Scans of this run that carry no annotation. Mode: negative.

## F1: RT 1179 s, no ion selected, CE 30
[
• 59.0150 → 1000
• 112.9834 → 258
• 113.6850 → 129
• 116.5418 → 129
• 118.9254 → 515
• 122.2707 → 129
• 126.5417 → 129
• 126.9985 → 386
• 132.6252 → 129
• 132.6763 → 129
• 141.0170 → 386
• 145.7255 → 129
• 156.9850 → 773
• 159.0024 → 258
• 172.6006 → 129
• 173.0084 → 258
• 173.3256 → 129
• 174.7727 → 129
• 174.9906 → 258
• 202.9746 → 258
• 217.0078 → 644
• 223.4846 → 129
• 239.3956 → 129
• 249.4561 → 129
• 257.5113 → 129
• 318.4955 → 129
• 336.9209 → 258
• 338.9356 → 258
]

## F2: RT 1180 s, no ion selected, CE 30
[
• 59.0139 → 1000
• 102.9574 → 490
• 112.9879 → 490
• 127.0026 → 327
• 141.0226 → 327
• 142.9714 → 327
• 156.9783 → 490
• 158.3158 → 163
• 162.3861 → 163
• 170.2759 → 163
• 172.8336 → 327
• 173.0053 → 653
• 174.9930 → 490
• 176.2341 → 163
• 177.4400 → 163
• 181.3800 → 163
• 191.6918 → 163
• 202.9973 → 653
• 205.5117 → 163
• 209.3741 → 163
• 216.9784 → 327
• 217.4777 → 163
• 228.4399 → 163
• 242.9500 → 327
• 270.5627 → 163
• 278.4304 → 163
• 308.6160 → 163
• 318.7776 → 163
]

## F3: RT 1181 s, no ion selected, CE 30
[
• 59.0142 → 1000
• 96.9637 → 125
• 118.9266 → 188
• 145.3889 → 62
• 153.0792 → 125
• 154.3995 → 62
• 156.9859 → 427
• 157.5191 → 62
• 158.2360 → 62
• 163.2354 → 62
• 165.6257 → 62
• 170.5575 → 62
• 174.9869 → 125
• 175.9523 → 125
• 178.9628 → 125
• 180.3737 → 62
• 182.3800 → 62
• 186.9892 → 125
• 190.6312 → 62
• 194.8826 → 125
• 198.6262 → 62
• 202.9795 → 125
• 211.4803 → 62
• 214.3765 → 62
• 219.6156 → 62
• 236.5019 → 62
• 300.8968 → 125
• 320.9382 → 125
]

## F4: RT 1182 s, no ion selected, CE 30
[
• 59.0178 → 1000
• 112.9898 → 500
• 122.1586 → 333
• 136.5750 → 167
• 136.7751 → 167
• 137.5101 → 167
• 141.0265 → 333
• 144.5110 → 167
• 146.4535 → 167
• 149.5463 → 167
• 151.4828 → 167
• 156.9902 → 333
• 159.0022 → 500
• 160.7180 → 167
• 160.9753 → 333
• 161.5510 → 333
• 164.4039 → 167
• 167.3928 → 167
• 170.8389 → 333
• 174.2197 → 333
• 174.9616 → 333
• 174.9970 → 629
• 179.0609 → 333
• 202.9954 → 500
• 218.0162 → 333
• 342.8446 → 333
• 529.9113 → 333
• 798.6877 → 333
]

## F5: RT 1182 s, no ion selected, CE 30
[
• 59.0123 → 1000
• 76.5443 → 327
• 113.0062 → 327
• 118.9186 → 327
• 128.5321 → 163
• 128.7191 → 163
• 128.9493 → 327
• 131.3869 → 163
• 134.3539 → 163
• 141.0152 → 327
• 143.0251 → 327
• 143.3701 → 163
• 154.4784 → 163
• 156.9893 → 653
• 157.5827 → 163
• 158.9865 → 490
• 159.2267 → 163
• 166.3283 → 163
• 172.8336 → 327
• 173.0127 → 980
• 174.9949 → 327
• 175.2676 → 327
• 175.4941 → 163
• 181.6447 → 163
• 182.6199 → 163
• 202.2620 → 163
• 217.0062 → 490
• 404.2379 → 327
]

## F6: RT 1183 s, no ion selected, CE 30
[
• 59.0149 → 1000
• 126.9945 → 143
• 141.0137 → 214
• 156.9904 → 143
• 158.9826 → 286
• 159.2345 → 71
• 164.4282 → 71
• 166.3773 → 71
• 166.8804 → 143
• 171.3615 → 143
• 172.2504 → 71
• 173.0045 → 143
• 173.4676 → 71
• 175.2844 → 71
• 177.6002 → 71
• 195.4845 → 71
• 197.7428 → 71
• 201.5501 → 71
• 202.9982 → 357
• 211.3241 → 71
• 213.3562 → 71
• 216.9961 → 214
• 225.4693 → 71
• 227.6549 → 71
• 255.0195 → 143
• 296.8693 → 143
• 299.7919 → 71
• 300.7155 → 71
]

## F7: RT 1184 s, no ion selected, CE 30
[
• 59.0157 → 1000
• 112.9854 → 167
• 130.9476 → 111
• 141.0137 → 167
• 141.2299 → 56
• 142.0183 → 111
• 147.5527 → 56
• 147.7531 → 56
• 151.3348 → 56
• 152.7576 → 56
• 156.9825 → 167
• 159.0065 → 111
• 159.2905 → 56
• 160.3082 → 56
• 160.9995 → 111
• 161.2892 → 56
• 165.6257 → 56
• 168.2881 → 56
• 170.8351 → 111
• 173.0003 → 111
• 174.0151 → 111
• 174.3789 → 56
• 188.4581 → 56
• 188.9542 → 111
• 198.6979 → 56
• 202.9894 → 389
• 217.0078 → 278
• 278.8693 → 111
]

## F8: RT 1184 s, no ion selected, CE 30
[
• 59.0192 → 1000
• 98.9718 → 222
• 112.9834 → 444
• 145.5189 → 111
• 149.5463 → 111
• 150.4314 → 111
• 156.5658 → 111
• 156.9805 → 667
• 158.5471 → 111
• 163.5108 → 111
• 170.2263 → 111
• 170.8330 → 333
• 173.0057 → 333
• 174.5548 → 111
• 174.9826 → 222
• 175.3011 → 111
• 181.4397 → 111
• 187.3978 → 111
• 202.7222 → 111
• 211.5818 → 111
• 216.9989 → 333
• 219.3896 → 111
• 226.4941 → 222
• 283.2592 → 222
• 315.2333 → 111
• 374.9850 → 222
• 414.8574 → 222
• 542.7583 → 222
]

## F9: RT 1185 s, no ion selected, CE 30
[
• 59.0171 → 1000
• 78.9762 → 133
• 102.9140 → 133
• 156.9859 → 600
• 158.9986 → 200
• 168.6664 → 67
• 170.4330 → 67
• 171.7520 → 67
• 172.4004 → 67
• 174.9990 → 133
• 180.3990 → 67
• 189.3553 → 67
• 191.5077 → 67
• 192.8787 → 133
• 202.9922 → 400
• 205.3758 → 67
• 206.9227 → 133
• 211.3051 → 67
• 217.0016 → 267
• 217.7307 → 67
• 228.4016 → 67
• 231.4111 → 67
• 235.5858 → 67
• 235.7219 → 67
• 236.6770 → 67
• 294.8294 → 133
• 333.1066 → 67
• 942.7221 → 133
]

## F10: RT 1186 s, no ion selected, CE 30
[
• 59.0165 → 1000
• 92.9331 → 133
• 112.9834 → 200
• 118.9186 → 133
• 142.9605 → 133
• 143.2107 → 67
• 156.9802 → 267
• 158.2839 → 67
• 158.9867 → 133
• 160.3004 → 67
• 168.8436 → 133
• 173.0173 → 200
• 174.9913 → 133
• 181.2690 → 67
• 186.4356 → 67
• 188.9778 → 200
• 196.9723 → 133
• 198.4566 → 67
• 217.0037 → 463
• 218.3018 → 67
• 225.3933 → 67
• 229.3222 → 67
• 230.3318 → 67
• 255.5001 → 67
• 261.5549 → 67
• 262.9926 → 133
• 281.4103 → 67
• 310.9090 → 133
]

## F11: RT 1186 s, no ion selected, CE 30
[
• 59.0176 → 1000
• 60.0228 → 181
• 102.9497 → 181
• 112.9879 → 271
• 118.9219 → 271
• 141.0178 → 362
• 144.0081 → 181
• 156.9809 → 271
• 157.7020 → 91
• 159.2425 → 91
• 160.9754 → 271
• 161.3294 → 91
• 161.7323 → 91
• 168.6501 → 91
• 169.2929 → 91
• 170.4911 → 91
• 173.0045 → 181
• 173.2339 → 91
• 173.2841 → 91
• 174.9949 → 181
• 175.3182 → 91
• 191.4550 → 181
• 192.3242 → 91
• 194.6259 → 91
• 201.3968 → 91
• 203.0016 → 181
• 204.0005 → 181
• 217.0019 → 543
]

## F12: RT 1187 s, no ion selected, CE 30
[
• 59.0146 → 1000
• 96.0391 → 154
• 104.9502 → 154
• 112.9879 → 231
• 132.9793 → 154
• 141.0226 → 154
• 141.5616 → 77
• 143.2563 → 77
• 145.3889 → 77
• 146.2310 → 77
• 147.2524 → 77
• 147.5603 → 77
• 149.4456 → 77
• 153.5657 → 77
• 156.9711 → 385
• 164.7618 → 77
• 166.2298 → 77
• 167.3682 → 77
• 168.8477 → 231
• 171.1741 → 154
• 174.8303 → 308
• 175.0073 → 154
• 178.7004 → 77
• 189.3030 → 77
• 190.3162 → 77
• 202.9907 → 231
• 207.6256 → 77
• 242.9704 → 154
]

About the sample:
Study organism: Drosophila melanogaster
Acquired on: Waters Xevo QTofMS
Sample: organism: Drosophila melanogaster; age: 7 days; sex: male; genotype: wild-type; strain: w1118
Project: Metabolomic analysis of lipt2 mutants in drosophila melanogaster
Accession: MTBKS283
